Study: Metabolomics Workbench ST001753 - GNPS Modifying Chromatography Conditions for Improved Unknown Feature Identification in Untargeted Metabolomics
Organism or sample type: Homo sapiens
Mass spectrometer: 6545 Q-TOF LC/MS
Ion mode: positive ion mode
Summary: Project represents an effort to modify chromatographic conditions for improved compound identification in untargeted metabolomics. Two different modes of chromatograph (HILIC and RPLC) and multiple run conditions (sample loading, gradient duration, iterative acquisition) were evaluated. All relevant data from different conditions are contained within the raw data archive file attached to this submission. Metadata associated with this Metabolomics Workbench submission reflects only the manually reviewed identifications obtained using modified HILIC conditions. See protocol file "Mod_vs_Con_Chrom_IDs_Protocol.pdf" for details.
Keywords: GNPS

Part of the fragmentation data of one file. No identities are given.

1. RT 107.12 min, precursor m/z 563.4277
{"mz_array": [339.249, 563.427, 283.184, 545.412, 285.256, 189.162, 523.392, 282.170, 284.184],
 "intensity_array": [1.000, 0.963, 0.123, 0.044, 0.031, 0.030, 0.027, 0.025, 0.021]}

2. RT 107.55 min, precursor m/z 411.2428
{"mz_array": [170.001, 198.033, 226.064, 240.079, 155.985, 254.095, 212.049, 141.970, 268.112, 184.019, 338.187, 210.106, 339.197, 295.132, 282.127, 127.990, 281.118, 238.061, 266.098, 109.981, 324.226, 123.995, 336.176, 309.143, 255.105, 199.032, 227.065, 200.048],
 "intensity_array": [1.000, 0.814, 0.689, 0.682, 0.681, 0.506, 0.487, 0.484, 0.374, 0.340, 0.305, 0.198, 0.167, 0.142, 0.140, 0.136, 0.134, 0.119, 0.111, 0.107, 0.099, 0.097, 0.086, 0.086, 0.081, 0.081, 0.079, 0.073]}

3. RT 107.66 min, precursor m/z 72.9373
{"mz_array": [55.934, 72.937, 45.034, 56.050, 41.039, 44.047, 45.461, 56.456, 45.171],
 "intensity_array": [1.000, 0.905, 0.473, 0.110, 0.083, 0.081, 0.039, 0.026, 0.022]}

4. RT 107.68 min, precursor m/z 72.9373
{"mz_array": [72.937, 55.934, 45.034, 43.054, 41.038],
 "intensity_array": [1.000, 0.834, 0.270, 0.096, 0.090]}

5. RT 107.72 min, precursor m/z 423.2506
{"mz_array": [341.197, 173.008, 229.072, 170.994, 156.980, 185.009, 158.993, 223.100, 181.052, 131.082, 227.051, 335.149, 354.852, 195.063, 98.960, 342.202, 95.085, 215.052, 159.993, 405.269, 218.887, 199.018, 107.072, 183.067, 257.105, 187.026, 213.035, 271.121],
 "intensity_array": [1.000, 0.210, 0.171, 0.162, 0.160, 0.141, 0.133, 0.125, 0.120, 0.104, 0.104, 0.092, 0.091, 0.080, 0.079, 0.077, 0.077, 0.075, 0.074, 0.072, 0.071, 0.071, 0.067, 0.066, 0.064, 0.062, 0.059, 0.056]}

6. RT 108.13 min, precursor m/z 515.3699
{"mz_array": [247.165, 273.180, 265.175, 291.195, 129.977, 248.164, 274.185, 452.747, 515.367, 237.143, 235.131, 263.161, 273.284, 401.938, 209.075, 301.216, 238.143, 439.252, 266.180, 437.335, 351.260, 334.870, 465.765, 387.842, 296.964, 453.773],
 "intensity_array": [1.000, 0.532, 0.509, 0.183, 0.139, 0.122, 0.111, 0.072, 0.070, 0.068, 0.064, 0.063, 0.057, 0.052, 0.051, 0.047, 0.045, 0.043, 0.040, 0.031, 0.030, 0.029, 0.027, 0.025, 0.021, 0.020]}

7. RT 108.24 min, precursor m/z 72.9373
{"mz_array": [72.937, 55.935, 45.035, 45.056, 43.038, 44.997, 41.039, 43.018, 55.055, 57.482],
 "intensity_array": [1.000, 0.893, 0.328, 0.155, 0.103, 0.097, 0.091, 0.086, 0.072, 0.029]}

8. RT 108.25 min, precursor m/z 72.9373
{"mz_array": [55.935, 72.938, 45.034, 42.011, 42.034, 58.066, 56.051, 46.935, 45.338],
 "intensity_array": [1.000, 0.624, 0.339, 0.156, 0.100, 0.044, 0.031, 0.024, 0.020]}

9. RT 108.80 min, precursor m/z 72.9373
{"mz_array": [72.937, 55.934, 45.033, 44.050, 43.019, 41.038, 44.997, 57.033, 45.349],
 "intensity_array": [1.000, 0.467, 0.326, 0.301, 0.178, 0.131, 0.101, 0.056, 0.030]}

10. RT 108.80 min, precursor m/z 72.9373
{"mz_array": [72.937, 55.934, 45.034, 44.050, 42.034, 43.018, 53.038, 45.053, 41.038, 43.031, 57.056],
 "intensity_array": [1.000, 0.593, 0.587, 0.264, 0.154, 0.126, 0.101, 0.095, 0.059, 0.037, 0.025]}

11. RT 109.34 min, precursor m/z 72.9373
{"mz_array": [72.937, 42.034, 45.034, 44.050, 55.934, 56.049, 58.040, 56.942, 44.149, 41.038, 56.066, 42.150],
 "intensity_array": [1.000, 0.706, 0.463, 0.351, 0.343, 0.188, 0.146, 0.074, 0.065, 0.050, 0.043, 0.035]}

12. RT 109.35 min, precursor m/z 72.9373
{"mz_array": [72.937, 55.934, 44.050, 45.034, 42.034, 70.067, 43.054, 43.019, 41.038, 57.058, 56.049, 70.092, 44.070],
 "intensity_array": [1.000, 0.368, 0.331, 0.192, 0.150, 0.099, 0.060, 0.039, 0.033, 0.032, 0.013, 0.008, 0.008]}

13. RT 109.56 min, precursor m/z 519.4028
{"mz_array": [239.160, 519.401, 303.230, 240.165, 100.111, 173.154, 416.039, 121.048, 55.055],
 "intensity_array": [1.000, 0.331, 0.206, 0.054, 0.026, 0.023, 0.023, 0.022, 0.022]}

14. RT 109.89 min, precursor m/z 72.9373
{"mz_array": [72.937, 55.934, 45.034, 44.049, 45.015, 43.018, 45.053, 44.997, 42.033, 41.039, 43.054, 57.055, 55.962, 67.145],
 "intensity_array": [1.000, 0.632, 0.562, 0.437, 0.225, 0.222, 0.184, 0.180, 0.166, 0.119, 0.095, 0.021, 0.018, 0.015]}

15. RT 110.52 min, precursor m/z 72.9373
{"mz_array": [72.938, 55.935, 45.034, 44.051, 45.015, 42.034, 41.038, 43.019, 44.014, 57.056, 55.054, 56.395, 57.074],
 "intensity_array": [1.000, 0.862, 0.736, 0.620, 0.274, 0.200, 0.129, 0.104, 0.083, 0.070, 0.057, 0.032, 0.025]}

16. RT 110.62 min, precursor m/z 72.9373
{"mz_array": [72.937, 55.935, 58.041, 44.049, 45.034, 42.033, 41.027, 45.015],
 "intensity_array": [1.000, 0.220, 0.125, 0.122, 0.120, 0.100, 0.049, 0.041]}

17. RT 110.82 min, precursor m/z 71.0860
{"mz_array": [41.039, 55.934],
 "intensity_array": [1.000, 0.023]}

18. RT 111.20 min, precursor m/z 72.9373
{"mz_array": [55.934, 72.937, 45.034, 43.017, 58.060, 44.051, 44.998, 56.048, 55.053, 44.838],
 "intensity_array": [1.000, 0.893, 0.281, 0.176, 0.167, 0.088, 0.080, 0.031, 0.030, 0.024]}

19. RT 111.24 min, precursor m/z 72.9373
{"mz_array": [72.937, 55.935, 45.034, 43.054, 42.033, 56.228],
 "intensity_array": [1.000, 0.737, 0.140, 0.043, 0.043, 0.023]}

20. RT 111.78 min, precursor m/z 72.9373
{"mz_array": [55.934, 72.937, 45.034, 43.019, 44.049, 41.039, 44.997, 42.034],
 "intensity_array": [1.000, 0.835, 0.487, 0.183, 0.107, 0.098, 0.093, 0.072]}

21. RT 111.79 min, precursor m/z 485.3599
{"mz_array": [485.360, 304.192, 100.110, 88.978, 71.087, 457.078, 417.862, 257.099, 397.807, 436.296, 439.369, 283.244, 416.869, 418.338, 249.090, 333.193, 453.784, 407.795],
 "intensity_array": [1.000, 0.259, 0.226, 0.211, 0.143, 0.071, 0.071, 0.069, 0.061, 0.054, 0.054, 0.044, 0.041, 0.037, 0.028, 0.015, 0.013, 0.008]}

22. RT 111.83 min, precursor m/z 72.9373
{"mz_array": [72.937, 55.934, 45.034, 44.050, 56.049, 43.038],
 "intensity_array": [1.000, 0.920, 0.234, 0.165, 0.105, 0.101]}

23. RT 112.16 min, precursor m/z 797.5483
{"mz_array": [797.549, 738.476, 780.553, 184.071, 526.930, 614.488, 185.077, 71.072, 749.057, 779.548, 331.176, 81.068, 739.466, 504.829, 712.979, 779.062, 777.112, 226.951, 541.371, 146.981, 748.464, 734.430, 792.486, 124.121, 627.087, 673.367],
 "intensity_array": [1.000, 0.196, 0.168, 0.114, 0.068, 0.053, 0.048, 0.048, 0.036, 0.028, 0.023, 0.021, 0.018, 0.015, 0.011, 0.010, 0.010, 0.009, 0.009, 0.008, 0.008, 0.008, 0.008, 0.007, 0.006, 0.006]}

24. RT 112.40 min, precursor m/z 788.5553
{"mz_array": [313.236, 513.342, 788.548, 201.110, 401.217, 529.263, 129.053, 641.388, 514.344, 241.176, 771.522, 111.045, 531.353, 331.244, 383.201, 184.067, 530.273, 642.393, 314.236, 630.365, 772.537],
 "intensity_array": [1.000, 0.671, 0.299, 0.156, 0.156, 0.132, 0.093, 0.089, 0.079, 0.054, 0.052, 0.048, 0.032, 0.030, 0.030, 0.028, 0.026, 0.024, 0.024, 0.022, 0.022]}

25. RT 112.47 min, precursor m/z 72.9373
{"mz_array": [72.937, 44.049, 55.934, 45.034, 41.039, 55.053, 57.033, 44.999, 42.033, 43.374, 45.548, 45.063],
 "intensity_array": [1.000, 0.953, 0.718, 0.515, 0.339, 0.193, 0.191, 0.155, 0.128, 0.117, 0.030, 0.021]}

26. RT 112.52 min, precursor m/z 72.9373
{"mz_array": [72.938, 44.050, 55.934, 41.039, 45.035, 42.034, 56.050, 44.228, 43.054, 55.054, 44.158, 44.010, 55.959],
 "intensity_array": [1.000, 0.989, 0.792, 0.695, 0.536, 0.385, 0.276, 0.085, 0.084, 0.077, 0.069, 0.054, 0.023]}

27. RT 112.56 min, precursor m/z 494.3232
{"mz_array": [365.166, 421.228, 309.103, 477.290, 422.231, 366.171, 57.070, 253.042],
 "intensity_array": [1.000, 0.415, 0.185, 0.113, 0.060, 0.048, 0.048, 0.036]}

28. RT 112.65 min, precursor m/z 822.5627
{"mz_array": [804.551, 184.073, 822.556, 805.558, 763.483, 639.490],
 "intensity_array": [1.000, 0.826, 0.597, 0.212, 0.097, 0.023]}

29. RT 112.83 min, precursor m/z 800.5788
{"mz_array": [782.563, 184.073, 783.562, 800.583, 185.077, 724.477, 89.060, 226.943, 146.981, 582.336, 625.352, 782.953],
 "intensity_array": [1.000, 0.552, 0.113, 0.070, 0.059, 0.050, 0.049, 0.047, 0.045, 0.025, 0.023, 0.022]}

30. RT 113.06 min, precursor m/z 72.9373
{"mz_array": [55.934, 72.937, 45.034, 45.054, 44.050, 43.017],
 "intensity_array": [1.000, 0.874, 0.402, 0.138, 0.100, 0.039]}
